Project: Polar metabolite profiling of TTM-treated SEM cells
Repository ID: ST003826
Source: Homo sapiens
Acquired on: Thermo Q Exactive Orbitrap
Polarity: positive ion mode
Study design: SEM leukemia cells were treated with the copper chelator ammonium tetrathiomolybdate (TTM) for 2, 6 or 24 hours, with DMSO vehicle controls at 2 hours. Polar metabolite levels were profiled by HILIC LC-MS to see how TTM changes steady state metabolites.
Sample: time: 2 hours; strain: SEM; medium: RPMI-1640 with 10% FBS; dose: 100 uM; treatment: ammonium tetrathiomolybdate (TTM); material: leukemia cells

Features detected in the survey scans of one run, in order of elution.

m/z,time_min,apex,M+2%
167.069,10.05,6.6e5,-
270.045,10.05,5.1e5,-
625.117,10.05,3.1e5,-
360.141,10.05,2.1e5,-
576.179,10.05,2.1e5,-
377.160,10.05,1.9e5,-
260.054,10.05,1.7e5,-
103.039,10.05,1.2e5,-
150.027,10.05,1.1e5,-
442.120,10.05,1.1e5,-
117.114,10.07,4.5e5,-
339.121,10.07,3.7e5,-
104.111,10.07,3.6e5,-
104.103,10.07,2.8e5,-
279.130,10.07,2.7e5,-
104.110,10.07,2.6e5,-
188.053,10.07,2.4e5,-
210.101,10.07,1.9e5,-
86.060,10.07,1.8e5,-
370.099,10.07,1.6e5,-
176.140,10.07,1.3e5,-
147.092,10.07,1.3e5,-
207.124,10.07,1.2e5,-
152.071,10.07,1.2e5,-
210.036,10.07,1.2e5,-
112.095,10.07,1.1e5,-
615.156,10.09,2.6e5,-
263.077,10.09,2.2e5,-
757.090,10.09,2.1e5,-
361.104,10.09,2.1e5,-
244.049,10.09,2.1e5,-
166.085,10.09,1.9e5,-
162.009,10.09,1.9e5,-
284.033,10.09,1.9e5,-
276.120,10.09,1.5e5,-
163.133,10.09,1.2e5,-
380.338,10.09,1.1e5,-
449.339,10.11,1.9e5,-
315.120,10.11,1.4e5,-
258.110,10.11,1.1e5,-
103.131,10.11,1.0e5,-
295.212,10.13,1.3e5,-
318.083,10.15,8.3e5,-
340.065,10.15,2.0e5,-
166.098,10.15,1.9e5,-
252.049,10.15,1.3e5,-
199.181,10.15,1.2e5,-
265.112,10.17,6.2e5,-
233.066,10.17,4.8e5,-
196.082,10.17,4.8e5,-
371.109,10.17,1.1e5,-
122.072,10.18,1.7e5,-
173.056,10.18,1.6e5,-
215.056,10.20,4.2e5,-
278.124,10.20,2.3e5,-
114.116,10.20,1.5e5,-
301.104,10.20,1.4e5,-
363.093,10.20,1.1e5,-
319.086,10.20,9.3e4,-
231.098,10.22,5.0e5,-
215.067,10.22,3.3e5,-
123.081,10.22,1.6e5,-
129.103,10.22,1.3e5,-
305.028,10.24,1.5e5,-
236.125,10.24,1.4e5,-
453.185,10.24,1.3e5,-
241.032,10.24,1.3e5,-
367.095,10.24,1.0e5,-
171.041,10.26,2.2e5,-
217.032,10.26,2.0e5,-
436.061,10.26,1.5e5,-
464.141,10.26,1.2e5,-
305.049,10.26,1.2e5,-
306.119,10.26,1.2e5,-
312.130,10.28,8.2e5,-
289.054,10.28,5.3e5,-
352.106,10.28,3.3e5,-
173.045,10.28,2.6e5,-
313.144,10.28,1.9e5,-
377.120,10.28,1.2e5,-
252.145,10.28,1.1e5,-
384.093,10.28,1.0e5,-
164.056,10.30,7.1e5,-
305.099,10.30,4.2e5,-
335.109,10.30,2.7e5,-
249.120,10.30,2.0e5,-
360.115,10.30,1.8e5,-
327.083,10.30,1.7e5,-
252.994,10.30,1.6e5,-
349.125,10.30,1.6e5,-
386.072,10.30,1.6e5,-
323.118,10.30,1.5e5,-
157.134,10.30,1.5e5,-
240.097,10.30,1.3e5,-
269.107,10.30,1.2e5,-
282.061,10.30,1.2e5,-
389.072,10.30,1.1e5,-
167.034,10.30,1.1e5,-
356.098,10.30,9.2e4,-
414.078,10.32,5.0e5,-
319.125,10.32,2.8e5,-
439.022,10.32,1.8e5,-
155.082,10.32,1.6e5,-
349.055,10.32,1.6e5,-
201.059,10.32,1.5e5,-
185.056,10.32,1.4e5,-
403.087,10.32,1.3e5,-
345.094,10.32,9.8e4,-
315.083,10.34,2.7e5,-
365.070,10.34,1.4e5,-
209.086,10.34,1.1e5,-
152.035,10.34,1.1e5,-
326.109,10.36,5.7e5,-
235.093,10.36,2.5e5,-
461.017,10.36,1.7e5,-
431.131,10.36,1.6e5,-
226.035,10.36,1.6e5,-
327.072,10.36,1.5e5,-
345.082,10.36,1.5e5,-
155.107,10.36,1.3e5,-
510.147,10.36,1.3e5,-
166.051,10.36,1.2e5,-
382.099,10.36,1.2e5,-
224.978,10.36,1.1e5,-
259.045,10.36,1.0e5,-
449.092,10.36,9.6e4,-
352.125,10.38,6.2e5,-
209.004,10.38,3.1e5,-
221.077,10.38,3.1e5,-
142.027,10.38,2.8e5,-
307.067,10.38,1.9e5,-
482.998,10.38,1.2e5,-
498.147,10.38,1.1e5,-
266.028,10.38,9.4e4,-
480.137,10.40,2.7e5,-
74.060,10.40,1.3e5,-
296.132,10.42,1.4e5,-
104.111,10.42,1.3e5,-
116.144,10.42,1.1e5,-
244.046,10.44,7.2e5,-
444.137,10.44,1.5e5,-
160.181,10.44,1.3e5,-
316.126,10.44,1.2e5,-
204.051,10.44,1.1e5,-
329.049,10.44,1.0e5,-
391.088,10.46,2.7e5,-
283.020,10.46,2.0e5,-
431.081,10.46,1.6e5,-
346.114,10.46,1.3e5,-
203.067,10.46,1.0e5,-
361.125,10.47,1.1e5,-
391.136,10.47,9.9e4,-
248.088,10.47,8.7e4,-
500.025,10.47,8.7e4,-
335.074,10.49,6.2e5,-
243.027,10.49,2.9e5,-
290.147,10.49,1.6e5,-
286.250,10.49,1.4e5,-
89.108,10.49,1.3e5,-
336.130,10.49,1.1e5,-
207.125,10.49,1.0e5,-
347.060,10.51,1.0e5,-
343.066,10.51,9.0e4,-
117.066,10.53,1.6e5,-
297.193,10.53,1.5e5,-
419.082,10.53,1.2e5,-
190.050,10.53,1.0e5,-
428.083,10.53,9.8e4,-
436.344,10.53,9.3e4,-
316.114,10.55,3.2e5,-
324.130,10.55,2.5e5,-
424.146,10.55,2.1e5,-
201.051,10.55,1.9e5,-
150.998,10.55,1.9e5,-
401.071,10.55,1.2e5,-
218.067,10.57,3.1e5,-
295.125,10.57,2.7e5,-
198.040,10.57,2.4e5,-
222.983,10.57,1.5e5,-
301.054,10.57,1.2e5,-
389.072,10.57,1.0e5,-
223.076,10.59,1.9e5,-
275.038,10.59,1.7e5,-
395.130,10.59,1.5e5,-
350.109,10.61,8.3e5,-
246.061,10.61,5.8e5,-
263.088,10.61,5.2e5,-
198.149,10.61,1.1e5,-
181.061,10.61,1.1e5,-
303.083,10.63,2.0e5,-
261.022,10.63,1.4e5,-
156.030,10.63,1.3e5,-
452.105,10.63,1.1e5,-
286.093,10.63,9.8e4,-
331.003,10.63,9.5e4,-
447.069,10.65,5.2e5,-
316.067,10.65,3.5e5,-
270.062,10.65,2.8e5,-
299.088,10.65,1.5e5,-
95.061,10.65,1.1e5,-
